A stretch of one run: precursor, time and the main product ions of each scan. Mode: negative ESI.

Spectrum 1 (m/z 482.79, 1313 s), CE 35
m/z 191.17 : 958 / 336.98 : 9999 / 365.20 : 679 / 370.95 : 573 / 381.97 : 1174 / 408.99 : 401 / 436.90 : 2773 / 452.97 : 702 / 459.50 : 871 / 464.79 : 424 / 482.73 : 434.

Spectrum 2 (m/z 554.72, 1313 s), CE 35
m/z 272.92 : 1151 / 408.78 : 2702 / 441.05 : 2912 / 470.08 : 3813 / 480.79 : 9999 / 508.34 : 6020 / 508.98 : 6884 / 510.92 : 1705 / 511.87 : 688 / 531.92 : 3376 / 536.84 : 3000 / 537.50 : 1748 / 540.17 : 2285.

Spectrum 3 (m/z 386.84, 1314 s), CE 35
m/z 290.00 : 531 / 295.10 : 428 / 299.20 : 557 / 340.30 : 987 / 340.95 : 9999 / 369.06 : 1927 / 372.17 : 575.

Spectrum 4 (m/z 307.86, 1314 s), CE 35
m/z 193.53 : 452 / 216.01 : 9154 / 261.03 : 1719 / 262.74 : 520 / 263.92 : 9999 / 271.14 : 600 / 271.97 : 519.

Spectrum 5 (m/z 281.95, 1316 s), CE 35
m/z 235.96 : 9999 / 237.93 : 512.

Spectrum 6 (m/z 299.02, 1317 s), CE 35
m/z 253.11 : 9999 / 254.95 : 413.

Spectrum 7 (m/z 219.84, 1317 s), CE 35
m/z 101.10 : 436 / 173.00 : 428 / 173.98 : 494 / 175.87 : 2768 / 181.90 : 681 / 183.96 : 1611 / 201.92 : 9999 / 204.93 : 6801 / 219.78 : 1031.

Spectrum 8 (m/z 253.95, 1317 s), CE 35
m/z 207.07 : 3047 / 207.99 : 9999 / 209.98 : 1346 / 215.92 : 1329 / 217.98 : 9784 / 235.93 : 7172.

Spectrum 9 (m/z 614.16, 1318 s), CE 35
m/z 468.27 : 8056 / 496.98 : 6083 / 530.78 : 9999 / 559.00 : 1966 / 567.87 : 9047 / 570.60 : 5781 / 577.81 : 9223 / 595.72 : 9027 / 604.82 : 2744 / 607.54 : 2431.

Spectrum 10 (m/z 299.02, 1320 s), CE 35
m/z 253.07 : 9999.

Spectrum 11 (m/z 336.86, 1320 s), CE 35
m/z 146.83 : 889 / 190.90 : 9501 / 262.86 : 1213 / 290.88 : 5063 / 292.83 : 9999 / 295.00 : 3142 / 301.10 : 799 / 319.05 : 1092 / 327.96 : 2546.

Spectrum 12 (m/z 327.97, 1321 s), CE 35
m/z 183.07 : 453 / 235.27 : 514 / 235.93 : 1672 / 281.88 : 9999.

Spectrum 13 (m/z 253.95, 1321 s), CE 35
m/z 181.07 : 967 / 181.76 : 453 / 184.94 : 408 / 207.08 : 3486 / 208.08 : 8095 / 209.22 : 663 / 210.13 : 418 / 215.99 : 3574 / 217.89 : 9999 / 224.09 : 507 / 226.36 : 904 / 235.94 : 6782.

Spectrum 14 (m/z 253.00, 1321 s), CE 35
m/z 207.06 : 9999.

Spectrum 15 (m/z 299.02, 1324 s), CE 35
m/z 253.12 : 9999.

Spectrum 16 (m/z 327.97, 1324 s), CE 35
m/z 235.81 : 1675 / 263.87 : 412 / 282.03 : 9999 / 299.90 : 401 / 309.32 : 553.

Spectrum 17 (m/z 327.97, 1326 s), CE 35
m/z 236.01 : 1695 / 281.99 : 9999 / 283.98 : 616 / 310.07 : 688.

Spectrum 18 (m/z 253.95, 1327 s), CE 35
m/z 207.03 : 4123 / 208.07 : 9584 / 210.20 : 1099 / 215.96 : 1400 / 217.90 : 9999 / 226.40 : 2433 / 235.97 : 6791 / 238.85 : 1001.

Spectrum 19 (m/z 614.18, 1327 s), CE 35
m/z 324.95 : 942 / 512.99 : 2143 / 528.72 : 2361 / 535.01 : 4055 / 538.05 : 1079 / 539.96 : 7343 / 546.64 : 3567 / 551.85 : 6591 / 568.13 : 2005 / 569.08 : 3078 / 581.21 : 3569 / 595.62 : 3911 / 599.05 : 1510 / 605.69 : 9999.

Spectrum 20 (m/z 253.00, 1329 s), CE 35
m/z 206.97 : 9999.

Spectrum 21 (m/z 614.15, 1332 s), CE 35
m/z 526.93 : 5288 / 547.07 : 2824 / 552.68 : 1359 / 567.99 : 4809 / 568.96 : 1941 / 569.68 : 8144 / 585.82 : 7148 / 590.88 : 4917 / 591.59 : 9999 / 595.56 : 3120.

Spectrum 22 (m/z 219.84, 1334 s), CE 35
m/z 122.88 : 424 / 126.28 : 627 / 127.16 : 804 / 131.98 : 1127 / 146.09 : 1647 / 149.60 : 792 / 173.87 : 1687 / 175.25 : 1655 / 175.92 : 2335 / 181.85 : 792 / 184.14 : 425 / 191.21 : 699 / 201.90 : 9999 / 204.88 : 7856 / 219.96 : 1710.

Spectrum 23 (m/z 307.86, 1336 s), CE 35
m/z 215.95 : 3759 / 261.03 : 885 / 263.89 : 9999 / 289.19 : 660.

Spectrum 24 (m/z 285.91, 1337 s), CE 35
m/z 197.24 : 434 / 197.85 : 705 / 237.89 : 512 / 239.92 : 9999 / 241.99 : 611 / 248.03 : 558.

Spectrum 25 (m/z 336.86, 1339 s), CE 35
m/z 146.96 : 1504 / 190.86 : 9999 / 262.86 : 790 / 292.89 : 9198.

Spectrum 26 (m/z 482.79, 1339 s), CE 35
m/z 190.91 : 572 / 336.85 : 9999 / 436.57 : 539 / 438.80 : 1058 / 460.74 : 524.

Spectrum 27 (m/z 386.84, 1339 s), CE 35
m/z 340.88 : 9999 / 364.65 : 537 / 368.92 : 1904.

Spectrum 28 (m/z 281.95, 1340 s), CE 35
m/z 235.97 : 9999.

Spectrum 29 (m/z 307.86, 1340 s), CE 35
m/z 215.86 : 7763 / 260.82 : 1199 / 261.94 : 740 / 263.92 : 9999 / 272.07 : 576.

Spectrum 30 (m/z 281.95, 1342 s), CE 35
m/z 235.99 : 9999 / 245.87 : 575.

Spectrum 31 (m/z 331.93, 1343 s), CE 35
m/z 240.10 : 850 / 243.77 : 421 / 286.00 : 9999.

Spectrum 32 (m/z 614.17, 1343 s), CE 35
m/z 474.03 : 712 / 531.02 : 1598 / 552.79 : 1586 / 556.98 : 3686 / 558.42 : 3361 / 567.79 : 2729 / 568.75 : 1360 / 571.40 : 716 / 580.91 : 1495 / 595.15 : 3723 / 595.88 : 9999 / 605.25 : 2846.

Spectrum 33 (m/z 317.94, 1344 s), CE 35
m/z 221.82 : 565 / 226.02 : 670 / 257.24 : 458 / 272.04 : 9999 / 273.89 : 417 / 299.29 : 727 / 309.00 : 619.

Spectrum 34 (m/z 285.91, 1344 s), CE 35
m/z 240.00 : 9999 / 242.23 : 594.

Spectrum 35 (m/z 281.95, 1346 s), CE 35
m/z 235.92 : 9999.

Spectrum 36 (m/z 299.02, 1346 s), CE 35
m/z 253.10 : 9999.

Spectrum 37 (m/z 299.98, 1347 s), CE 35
m/z 211.66 : 462 / 231.79 : 1385 / 253.00 : 2268 / 254.17 : 9999 / 255.83 : 1549 / 263.89 : 429 / 281.63 : 843.

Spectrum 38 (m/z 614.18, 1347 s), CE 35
m/z 363.89 : 4292 / 526.74 : 510 / 545.85 : 1778 / 568.23 : 4809 / 577.88 : 9999 / 591.20 : 2369 / 591.96 : 6894 / 596.85 : 2707 / 600.60 : 8251 / 605.21 : 3283 / 607.40 : 7358.

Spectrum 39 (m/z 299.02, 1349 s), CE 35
m/z 253.00 : 9999.

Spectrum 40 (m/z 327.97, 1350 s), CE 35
m/z 235.97 : 1265 / 281.94 : 9999 / 283.73 : 853 / 310.69 : 730.

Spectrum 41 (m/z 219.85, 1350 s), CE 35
m/z 145.14 : 527 / 147.17 : 1330 / 173.89 : 2937 / 175.26 : 1404 / 176.01 : 1942 / 183.82 : 2287 / 201.91 : 9999 / 204.90 : 6830 / 219.83 : 955.

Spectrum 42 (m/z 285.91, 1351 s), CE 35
m/z 239.98 : 9999 / 241.43 : 550 / 242.11 : 908 / 267.86 : 788.

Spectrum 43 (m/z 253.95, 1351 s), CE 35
m/z 207.16 : 533 / 208.06 : 7641 / 215.90 : 2108 / 217.87 : 9999 / 235.96 : 5488 / 238.34 : 787 / 239.09 : 463.

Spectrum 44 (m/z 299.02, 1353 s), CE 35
m/z 253.07 : 9999.

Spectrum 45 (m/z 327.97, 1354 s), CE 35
m/z 236.00 : 1227 / 282.05 : 9999 / 283.95 : 565.

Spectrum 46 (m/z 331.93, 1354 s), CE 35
m/z 239.84 : 692 / 285.95 : 9999 / 287.98 : 498 / 294.04 : 738 / 295.93 : 665 / 303.59 : 1072.

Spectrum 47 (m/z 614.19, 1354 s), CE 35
m/z 466.91 : 2885 / 525.88 : 3271 / 540.90 : 6337 / 559.46 : 3115 / 568.19 : 1449 / 569.10 : 2313 / 592.20 : 4333 / 595.37 : 2018 / 596.10 : 5683 / 597.11 : 8774 / 605.03 : 3564 / 606.25 : 9999.

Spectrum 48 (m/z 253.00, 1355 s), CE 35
m/z 206.94 : 9999.

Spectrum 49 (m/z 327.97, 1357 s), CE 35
m/z 235.95 : 1988 / 282.01 : 9999 / 283.43 : 406.

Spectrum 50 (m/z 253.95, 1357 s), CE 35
m/z 162.94 : 442 / 206.94 : 513 / 208.01 : 9999 / 209.99 : 416 / 215.89 : 1304 / 217.97 : 9774 / 235.97 : 4638.

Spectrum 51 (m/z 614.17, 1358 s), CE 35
m/z 290.03 : 8661 / 468.06 : 1787 / 526.82 : 2968 / 528.50 : 3559 / 552.06 : 2033 / 565.77 : 2519 / 568.01 : 1328 / 569.46 : 568 / 592.01 : 6274 / 592.74 : 9999 / 595.92 : 6474.

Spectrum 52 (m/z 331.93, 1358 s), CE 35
m/z 239.88 : 813 / 285.44 : 1295 / 286.06 : 9999 / 288.97 : 851 / 304.20 : 1087.

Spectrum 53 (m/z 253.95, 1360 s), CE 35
m/z 207.15 : 3838 / 208.01 : 9999 / 208.98 : 1164 / 210.21 : 995 / 218.00 : 9198 / 225.92 : 1522 / 227.00 : 657 / 235.99 : 4401 / 239.00 : 981.

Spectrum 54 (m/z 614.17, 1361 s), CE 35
m/z 523.79 : 6064 / 569.74 : 8339 / 577.77 : 2240 / 595.64 : 2995 / 604.40 : 1863 / 614.44 : 9999.

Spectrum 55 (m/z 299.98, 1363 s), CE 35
m/z 208.14 : 969 / 253.12 : 3183 / 254.09 : 9999 / 255.93 : 904 / 264.06 : 1177 / 271.30 : 623 / 281.34 : 490 / 282.31 : 607.

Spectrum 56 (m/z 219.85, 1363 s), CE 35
m/z 83.96 : 544 / 122.83 : 942 / 145.97 : 1268 / 147.11 : 762 / 172.88 : 2712 / 174.13 : 757 / 175.74 : 1880 / 176.75 : 446 / 181.86 : 482 / 183.90 : 474 / 201.86 : 9999 / 204.95 : 8651 / 219.92 : 1669.

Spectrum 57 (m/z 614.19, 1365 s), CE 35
m/z 525.85 : 684 / 546.02 : 3086 / 569.97 : 851 / 591.84 : 2907 / 595.50 : 1844 / 596.25 : 9999 / 599.03 : 968.

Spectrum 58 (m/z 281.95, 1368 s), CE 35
m/z 235.89 : 9999.

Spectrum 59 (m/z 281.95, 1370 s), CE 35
m/z 236.00 : 9999 / 245.85 : 473.

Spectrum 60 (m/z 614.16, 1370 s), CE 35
m/z 467.80 : 3037 / 524.01 : 1097 / 553.79 : 1341 / 568.34 : 988 / 586.66 : 7602 / 587.92 : 9999.

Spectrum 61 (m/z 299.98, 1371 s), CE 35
m/z 231.90 : 859 / 253.03 : 1839 / 254.08 : 9999 / 256.01 : 965 / 262.12 : 629 / 264.01 : 451 / 269.98 : 495 / 281.92 : 872.

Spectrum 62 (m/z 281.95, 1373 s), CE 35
m/z 235.93 : 9999 / 237.98 : 550.

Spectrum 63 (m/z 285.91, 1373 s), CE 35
m/z 239.93 : 9999 / 241.89 : 764 / 249.88 : 637 / 267.93 : 696.

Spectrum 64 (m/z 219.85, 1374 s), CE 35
m/z 176.00 : 435 / 184.05 : 1042 / 192.08 : 503 / 201.87 : 9999 / 204.82 : 5229 / 205.53 : 788 / 220.07 : 1266.

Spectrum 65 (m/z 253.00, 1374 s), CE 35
m/z 207.09 : 9999.

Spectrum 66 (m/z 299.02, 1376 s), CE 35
m/z 253.02 : 9999.

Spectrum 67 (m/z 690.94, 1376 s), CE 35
m/z 623.07 : 1991 / 644.98 : 4753 / 647.49 : 1949 / 658.25 : 3264 / 658.98 : 4550 / 660.60 : 9999 / 661.48 : 2993 / 663.59 : 4550 / 667.48 : 6611 / 675.99 : 9999.

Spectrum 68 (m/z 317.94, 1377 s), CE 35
m/z 225.94 : 1050 / 271.95 : 9999 / 273.64 : 511 / 299.96 : 868.

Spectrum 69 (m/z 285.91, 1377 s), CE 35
m/z 239.91 : 9999 / 242.02 : 683 / 268.02 : 522.

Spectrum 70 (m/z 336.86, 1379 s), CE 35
m/z 146.97 : 1694 / 190.95 : 7485 / 206.91 : 532 / 290.80 : 2734 / 292.90 : 9999 / 298.95 : 1035.

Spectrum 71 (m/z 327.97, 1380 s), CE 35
m/z 236.01 : 2123 / 281.93 : 9999 / 309.88 : 740.

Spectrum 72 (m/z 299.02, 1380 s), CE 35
m/z 253.05 : 9999.

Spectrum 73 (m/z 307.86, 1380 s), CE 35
m/z 215.97 : 9999 / 260.86 : 1011 / 262.08 : 1030 / 263.85 : 5580 / 289.83 : 707.

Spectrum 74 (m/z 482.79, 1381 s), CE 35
m/z 210.84 : 1575 / 311.27 : 646 / 337.09 : 1125 / 387.17 : 684 / 389.83 : 564 / 390.88 : 964 / 392.92 : 7402 / 394.68 : 7651 / 436.89 : 5029 / 438.90 : 1176 / 444.75 : 2241 / 452.09 : 4306 / 464.13 : 9999 / 465.25 : 5248 / 468.92 : 3125 / 473.55 : 1815 / 474.63 : 781 / 482.40 : 3474.

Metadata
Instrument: LTQ-FT (Thermo Fisher Scientific)
Sample: a blank or control run
Study: LC-MS analysis of parsley
Accession: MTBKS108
